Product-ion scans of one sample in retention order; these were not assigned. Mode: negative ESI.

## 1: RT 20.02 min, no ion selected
702.1000	99.8%
712.4000	99.6%
716.1000	99.6%
718.7000	99.9%
725.1000	99.8%
764.4000	99.3%
775.6000	99.3%
791.0000	100.0%
798.6000	99.4%
804.8000	99.3%
840.7000	99.8%
846.8000	99.4%
853.3000	99.3%
863.3000	99.4%
869.8000	99.7%
873.7000	99.3%
886.3000	99.5%
892.6000	99.5%
909.2000	99.7%
910.2000	99.4%

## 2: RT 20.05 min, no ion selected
710.1000	99.4%
720.2000	98.5%
726.6000	98.7%
736.6000	98.8%
759.5000	98.8%
775.9000	99.1%
777.0000	100.0%
792.3000	98.5%
806.1000	98.5%
818.8000	99.8%
826.2000	99.2%
841.5000	98.9%
842.6000	98.7%
868.1000	98.7%
875.6000	98.8%
884.5000	98.8%
885.5000	98.5%
892.0000	99.2%
900.9000	98.5%
917.5000	98.9%

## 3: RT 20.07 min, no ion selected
701.7000	99.0%
711.7000	99.1%
715.6000	99.2%
728.2000	99.2%
734.6000	99.3%
750.9000	99.4%
761.0000	99.2%
767.4000	99.3%
768.5000	99.4%
783.9000	99.6%
794.0000	99.1%
800.4000	100.0%
816.8000	99.3%
833.3000	99.2%
867.2000	99.4%
882.6000	99.1%
892.8000	99.6%
909.1000	99.8%
915.5000	99.5%
918.9000	99.3%

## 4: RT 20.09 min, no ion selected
719.8000	68.3%
723.7000	68.5%
736.3000	68.8%
737.2000	68.4%
742.6000	68.6%
743.8000	68.3%
760.8000	100.0%
769.2000	68.3%
785.8000	68.8%
792.0000	68.4%
793.1000	68.3%
802.3000	68.4%
814.7000	68.3%
842.4000	68.3%
851.4000	68.4%
852.5000	68.3%
868.8000	68.3%
871.5000	68.5%
884.2000	68.2%
900.6000	68.7%

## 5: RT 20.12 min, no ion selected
719.0000	61.6%
735.3000	61.5%
751.7000	61.6%
760.7000	61.5%
767.0000	61.9%
768.2000	61.8%
788.7000	90.1%
789.3000	72.9%
793.6000	61.6%
797.4000	61.4%
826.4000	61.7%
833.9000	61.5%
836.5000	61.8%
844.0000	61.5%
846.8000	61.5%
863.2000	61.5%
865.8000	61.6%
875.7000	62.1%
880.0000	100.0%
899.7000	61.4%

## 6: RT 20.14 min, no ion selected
705.8000	99.8%
710.5000	99.3%
742.4000	100.0%
743.5000	98.9%
749.0000	98.9%
758.8000	99.4%
759.9000	99.1%
768.7000	99.1%
791.7000	99.3%
801.7000	99.1%
808.1000	99.6%
825.5000	99.1%
842.0000	99.4%
857.3000	99.4%
867.5000	99.3%
873.9000	99.4%
883.9000	99.2%
890.3000	99.6%
891.3000	98.9%
916.9000	99.0%

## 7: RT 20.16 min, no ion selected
708.5000	71.0%
711.1000	70.9%
735.0000	70.8%
750.4000	71.2%
783.2000	70.9%
787.1000	78.5%
788.3000	100.0%
794.4000	70.7%
799.6000	70.8%
800.8000	71.2%
816.1000	70.7%
827.5000	76.1%
832.6000	70.7%
849.0000	70.9%
875.5000	70.8%
881.9000	71.1%
892.1000	70.9%
898.4000	70.8%
910.8000	74.8%
914.7000	71.0%

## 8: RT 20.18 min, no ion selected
702.7000	100.0%
709.1000	99.8%
710.2000	99.4%
712.8000	99.4%
716.5000	99.0%
723.0000	99.4%
725.5000	99.2%
726.6000	99.1%
741.9000	99.3%
772.3000	99.2%
774.9000	99.1%
808.8000	99.7%
815.1000	99.1%
817.9000	99.1%
834.2000	99.3%
840.7000	99.6%
847.2000	99.2%
858.2000	99.2%
873.6000	99.1%
903.8000	99.1%

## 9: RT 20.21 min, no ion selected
707.5000	99.8%
737.9000	99.2%
756.9000	99.8%
767.2000	99.8%
783.7000	99.2%
813.0000	100.0%
819.3000	99.5%
835.7000	99.8%
842.2000	99.3%
849.5000	99.5%
858.6000	99.5%
862.4000	99.3%
868.6000	99.5%
891.4000	99.5%
899.0000	99.3%
901.6000	99.9%
908.0000	99.3%
909.0000	99.3%
911.7000	99.4%
915.5000	99.4%

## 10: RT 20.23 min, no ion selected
702.9000	75.7%
706.6000	75.5%
715.5000	75.8%
738.4000	75.5%
739.6000	75.6%
742.3000	75.4%
754.9000	75.8%
765.3000	75.3%
771.4000	75.7%
779.1000	75.3%
817.4000	76.1%
844.1000	75.3%
856.8000	76.1%
860.7000	75.5%
873.8000	100.0%
877.1000	75.5%
880.8000	75.5%
897.3000	75.7%
906.4000	75.4%
919.2000	75.3%

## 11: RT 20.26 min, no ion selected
704.4000	99.0%
707.0000	99.1%
718.2000	99.1%
720.8000	98.8%
738.5000	99.8%
754.1000	99.5%
763.0000	99.1%
770.5000	100.0%
783.2000	99.0%
792.4000	98.9%
808.7000	98.9%
829.3000	98.9%
868.6000	99.0%
891.6000	99.2%
895.3000	98.8%
897.9000	99.4%
904.3000	99.1%
905.3000	99.1%
908.2000	99.1%
914.3000	98.9%

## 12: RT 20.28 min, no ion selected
702.2000	65.4%
708.6000	65.8%
725.0000	65.8%
742.6000	65.4%
749.1000	65.4%
770.9000	65.6%
778.5000	65.4%
781.4000	65.3%
787.5000	66.4%
801.4000	65.3%
810.3000	65.4%
814.3000	65.4%
833.4000	65.4%
834.4000	65.3%
845.4000	100.0%
866.4000	65.7%
876.7000	65.5%
880.3000	65.7%
882.9000	65.3%
909.6000	65.9%

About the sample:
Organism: Homo sapiens
Method: NL87 scan
Strain: hMEC FL2
Material: mammary epithelial stem-like cells
Data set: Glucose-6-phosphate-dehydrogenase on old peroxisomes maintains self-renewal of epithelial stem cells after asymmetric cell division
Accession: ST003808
